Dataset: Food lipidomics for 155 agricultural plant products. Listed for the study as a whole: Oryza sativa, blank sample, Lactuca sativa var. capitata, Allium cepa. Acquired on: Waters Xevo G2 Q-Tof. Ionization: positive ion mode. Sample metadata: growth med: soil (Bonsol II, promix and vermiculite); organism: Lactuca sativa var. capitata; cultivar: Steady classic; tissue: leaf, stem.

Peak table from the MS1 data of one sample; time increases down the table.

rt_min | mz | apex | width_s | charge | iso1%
5.68 | 815.7387 | 7.3e2 | 7 | - | -
5.68 | 867.6644 | 6.1e2 | 9 | - | -
5.68 | 555.4491 | 4.6e2 | 18 | - | -
5.68 | 770.6585 | 4.5e2 | 6 | - | -
5.68 | 338.3296 | 3.5e2 | 10 | - | -
5.68 | 665.6044 | 3.4e2 | 10 | - | -
5.70 | 1002.7668 | 1.6e3 | 9 | - | -
5.70 | 880.7060 | 1.2e3 | 7 | 1 | 77
5.70 | 690.5081 | 1.1e3 | 29 | - | -
5.70 | 712.4838 | 8.6e2 | 9 | - | -
5.70 | 575.5020 | 7.2e2 | 15 | - | -
5.70 | 169.1351 | 4.6e2 | 11 | - | -
5.72 | 787.6041 | 1.3e3 | 10 | - | -
5.72 | 167.0321 | 6.9e2 | 8 | - | -
5.72 | 995.7731 | 6.2e2 | 13 | 1 | 80
5.72 | 691.5012 | 6.1e2 | 16 | - | -
5.72 | 909.5053 | 4.1e2 | 9 | - | -
5.75 | 784.5676 | 1.6e3 | 18 | - | -
5.75 | 756.5572 | 1.2e3 | 40 | - | -
5.75 | 1072.8005 | 1.1e3 | 6 | - | -
5.75 | 1004.7623 | 1.0e3 | 13 | - | -
5.75 | 829.6705 | 8.6e2 | 28 | - | -
5.75 | 799.6144 | 7.2e2 | 13 | - | -
5.75 | 687.6363 | 7.0e2 | 16 | - | -
5.77 | 786.5923 | 1.2e3 | 20 | - | -
5.77 | 886.5475 | 1.0e3 | 8 | - | -
5.77 | 840.6518 | 8.1e2 | 6 | 1 | 52
5.77 | 1000.7578 | 7.3e2 | 9 | - | -
5.77 | 1001.7753 | 4.0e2 | 11 | - | -
5.77 | 1021.8003 | 3.9e2 | 6 | - | -
5.77 | 576.5120 | 3.5e2 | 32 | - | -
5.77 | 1068.7044 | 3.4e2 | 14 | - | -
5.79 | 780.5517 | 1.5e3 | 26 | 1 | 79
5.79 | 785.5856 | 8.6e2 | 25 | - | -
5.79 | 783.5634 | 8.1e2 | 14 | - | -
5.82 | 147.9324 | 1.0e3 | 23 | - | -
5.82 | 170.1297 | 1.0e3 | 24 | - | -
5.82 | 691.5128 | 6.4e2 | 51 | - | -
5.82 | 770.6321 | 5.4e2 | 19 | - | -
5.82 | 554.4555 | 5.4e2 | 19 | - | -
5.82 | 808.5463 | 5.2e2 | 62 | - | -
5.85 | 395.3673 | 1.5e3 | 7 | - | -
5.85 | 786.5759 | 1.0e3 | 18 | - | -
5.85 | 706.6376 | 4.6e2 | 10 | - | -
5.88 | 756.5478 | 9.8e2 | 33 | 1 | 55
5.88 | 761.5858 | 8.7e2 | 13 | - | -
5.88 | 793.5694 | 3.8e2 | 18 | - | -
5.88 | 424.7946 | 3.5e2 | 8 | - | -
5.88 | 338.3441 | 3.1e2 | 11 | - | -
5.91 | 800.6309 | 8.9e2 | 19 | - | -
5.91 | 863.6522 | 6.4e2 | 8 | - | -
5.91 | 840.6958 | 6.2e2 | 7 | - | -
5.91 | 901.5311 | 5.0e2 | 16 | - | -
5.91 | 425.7895 | 4.2e2 | 9 | - | -
5.91 | 129.1019 | 3.3e2 | 34 | - | -
5.95 | 860.7276 | 1.3e3 | 11 | - | -
5.95 | 840.6588 | 1.2e3 | 7 | - | -
5.95 | 901.5414 | 8.9e2 | 11 | - | -
5.95 | 1195.8690 | 6.6e2 | 11 | - | -
5.95 | 841.6801 | 6.5e2 | 13 | - | -
5.98 | 629.5848 | 1.2e3 | 15 | - | -
5.98 | 407.2814 | 1.2e3 | 9 | 1 | 35
5.98 | 448.8393 | 7.2e2 | 19 | 2 | 81
5.98 | 907.5201 | 6.9e2 | 18 | - | -
5.98 | 785.5611 | 6.4e2 | 20 | - | -
5.98 | 713.4799 | 4.5e2 | 14 | - | -
6.01 | 1061.7984 | 1.4e3 | 6 | - | -
6.01 | 575.5021 | 7.5e2 | 30 | - | -
6.01 | 715.5127 | 7.4e2 | 21 | 1 | 66
6.01 | 426.2988 | 7.4e2 | 17 | - | -
6.01 | 782.5230 | 7.1e2 | 14 | - | -
6.01 | 844.5919 | 5.8e2 | 23 | - | -
6.01 | 778.5383 | 5.8e2 | 10 | - | -
6.01 | 825.6953 | 5.1e2 | 18 | - | -
6.01 | 364.2758 | 4.1e2 | 10 | - | -
6.01 | 517.5183 | 3.8e2 | 14 | - | -
6.03 | 766.6246 | 1.3e3 | 6 | - | -
6.03 | 188.9583 | 5.7e2 | 10 | - | -
6.03 | 764.6415 | 5.1e2 | 16 | - | -
6.03 | 599.5088 | 4.6e2 | 8 | - | -
6.06 | 363.2668 | 1.4e3 | 16 | - | -
6.06 | 409.3821 | 5.4e2 | 29 | - | -
6.06 | 847.7285 | 4.3e2 | 9 | - | -
6.06 | 850.6373 | 3.9e2 | 14 | - | -
6.06 | 710.4626 | 3.3e2 | 22 | - | -
6.06 | 1050.7962 | 3.0e2 | 17 | - | -
6.08 | 872.8307 | 7.7e2 | 11 | - | -
6.08 | 854.9371 | 5.1e2 | 7 | - | -
6.11 | 873.3799 | 1.1e3 | 17 | 3 | 94
6.11 | 782.5452 | 7.2e2 | 11 | - | -
6.11 | 850.5992 | 5.5e2 | 27 | - | -
6.11 | 873.1421 | 4.9e2 | 13 | - | -
6.11 | 871.2116 | 4.6e2 | 16 | - | -
6.11 | 524.5052 | 4.0e2 | 16 | - | -
6.14 | 688.4858 | 9.6e2 | 31 | - | -
6.14 | 895.5228 | 4.6e2 | 13 | - | -
6.18 | 1196.8641 | 1.4e3 | 13 | - | -
6.18 | 713.6651 | 8.6e2 | 10 | - | -
6.18 | 915.5545 | 5.2e2 | 6 | - | -
6.18 | 524.4964 | 4.8e2 | 18 | - | -
6.18 | 692.5199 | 3.5e2 | 24 | - | -
6.21 | 896.6805 | 1.5e3 | 13 | - | -
6.21 | 190.9587 | 1.2e3 | 10 | - | -
6.21 | 901.7563 | 1.2e3 | 10 | - | -
6.21 | 882.7028 | 6.8e2 | 13 | - | -
6.21 | 910.5285 | 3.8e2 | 9 | - | -
6.25 | 712.4938 | 1.3e3 | 41 | 1 | 50
6.25 | 170.1338 | 5.4e2 | 20 | - | -
6.25 | 896.7365 | 4.2e2 | 13 | - | -
6.25 | 785.5874 | 4.0e2 | 11 | - | -
6.28 | 1076.8026 | 1.3e3 | 7 | - | -
6.28 | 391.2828 | 1.0e3 | 36 | - | -
6.28 | 425.3806 | 3.6e2 | 17 | - | -
6.28 | 612.4985 | 3.5e2 | 9 | - | -
6.28 | 611.4927 | 3.3e2 | 15 | - | -
6.31 | 713.4885 | 8.0e2 | 19 | - | -
6.31 | 873.6948 | 7.6e2 | 8 | - | -
6.31 | 1076.8381 | 7.5e2 | 8 | - | -
6.31 | 716.5180 | 6.7e2 | 14 | - | -
6.31 | 868.6958 | 6.0e2 | 10 | - | -
6.31 | 203.1814 | 5.5e2 | 11 | - | -
6.33 | 893.5410 | 1.5e3 | 9 | - | -
6.33 | 147.9303 | 9.3e2 | 13 | - | -
6.33 | 761.5774 | 4.5e2 | 11 | - | -
6.33 | 697.4774 | 3.9e2 | 17 | - | -
6.33 | 429.3703 | 3.4e2 | 10 | - | -
6.35 | 682.6680 | 1.2e3 | 4 | - | -
6.35 | 780.5466 | 1.1e3 | 12 | 1 | 40
6.35 | 778.5281 | 6.0e2 | 19 | - | -
6.35 | 653.5853 | 4.9e2 | 13 | - | -
6.35 | 586.5715 | 3.9e2 | 6 | - | -
6.35 | 710.4795 | 3.6e2 | 23 | - | -
6.36 | 620.6005 | 1.4e3 | 10 | - | -
6.36 | 426.2985 | 7.3e2 | 12 | - | -
6.36 | 868.6816 | 5.5e2 | 12 | - | -
6.37 | 1056.7863 | 9.8e2 | 9 | - | -
6.37 | 749.6239 | 7.6e2 | 9 | - | -
6.37 | 688.4946 | 5.7e2 | 13 | - | -
6.37 | 896.7133 | 4.8e2 | 12 | - | -
6.37 | 177.1629 | 4.0e2 | 15 | - | -
6.39 | 1057.8121 | 1.3e3 | 6 | - | -
6.39 | 575.4942 | 6.6e2 | 19 | - | -
6.39 | 556.4437 | 5.4e2 | 14 | - | -
6.39 | 828.6431 | 3.7e2 | 6 | - | -
6.42 | 784.5707 | 1.1e3 | 16 | 1 | 43
6.42 | 895.5411 | 7.9e2 | 12 | - | -
6.42 | 461.3786 | 7.5e2 | 10 | - | -
6.42 | 873.7169 | 6.9e2 | 6 | - | -
6.42 | 724.6854 | 4.8e2 | 8 | - | -
6.42 | 896.5554 | 3.5e2 | 11 | - | -
6.44 | 846.7211 | 1.0e3 | 8 | 1 | 75
6.44 | 149.9322 | 9.0e2 | 21 | - | -
6.44 | 759.5605 | 8.7e2 | 9 | - | -
6.44 | 581.4801 | 8.3e2 | 9 | - | -
6.44 | 491.4805 | 6.4e2 | 6 | - | -
6.44 | 851.5800 | 4.1e2 | 11 | - | -
6.44 | 695.4652 | 3.6e2 | 29 | - | -
6.44 | 597.4259 | 3.5e2 | 13 | - | -
6.46 | 784.5549 | 9.2e2 | 10 | - | -
6.46 | 409.3790 | 9.2e2 | 6 | - | -
6.46 | 581.4372 | 8.6e2 | 7 | - | -
6.46 | 614.5934 | 6.5e2 | 7 | - | -
6.48 | 780.5603 | 1.0e3 | 10 | - | -
6.48 | 747.6132 | 9.9e2 | 8 | - | -
6.48 | 780.5314 | 7.4e2 | 6 | - | -
6.48 | 1055.7813 | 6.1e2 | 6 | - | -
6.48 | 715.4897 | 5.6e2 | 12 | - | -
6.48 | 169.1356 | 5.5e2 | 5 | - | -
6.48 | 391.2951 | 5.3e2 | 8 | - | -
6.48 | 787.6076 | 4.8e2 | 7 | - | -
6.48 | 462.8562 | 3.0e2 | 5 | - | -
6.50 | 781.6235 | 6.5e2 | 5 | - | -
6.50 | 780.6491 | 5.4e2 | 8 | - | -
6.50 | 765.6207 | 4.9e2 | 11 | - | -
6.51 | 846.6837 | 9.6e2 | 4 | - | -
6.51 | 885.7151 | 9.2e2 | 4 | - | -
6.51 | 917.5740 | 7.0e2 | 3 | 1 | 60
6.51 | 781.6416 | 6.8e2 | 12 | - | -
6.51 | 859.7318 | 6.3e2 | 6 | - | -
6.51 | 646.5965 | 4.6e2 | 6 | - | -
6.52 | 856.6882 | 1.4e3 | 6 | - | -
6.52 | 784.6624 | 8.7e2 | 3 | - | -
6.52 | 413.7988 | 7.5e2 | 8 | - | -
6.52 | 773.2588 | 7.1e2 | 4 | - | -
6.52 | 188.9596 | 6.1e2 | 9 | - | -
6.52 | 749.6236 | 6.1e2 | 7 | - | -
6.52 | 190.9565 | 5.9e2 | 8 | - | -
6.52 | 842.6224 | 5.0e2 | 5 | - | -
6.52 | 533.5226 | 4.4e2 | 5 | - | -
6.52 | 824.7089 | 3.7e2 | 5 | - | -
6.52 | 905.7832 | 3.6e2 | 5 | - | -
6.54 | 475.4245 | 5.4e2 | 3 | 1 | 46
6.54 | 906.7869 | 4.5e2 | 5 | - | -
6.54 | 781.5508 | 4.1e2 | 5 | - | -
6.55 | 716.5180 | 9.9e2 | 3 | - | -
6.55 | 535.4190 | 9.3e2 | 3 | - | -
6.55 | 507.5148 | 8.6e2 | 5 | - | -
6.55 | 780.6241 | 8.6e2 | 7 | - | -
6.55 | 519.5044 | 5.5e2 | 5 | - | -
6.55 | 907.5187 | 5.2e2 | 7 | - | -
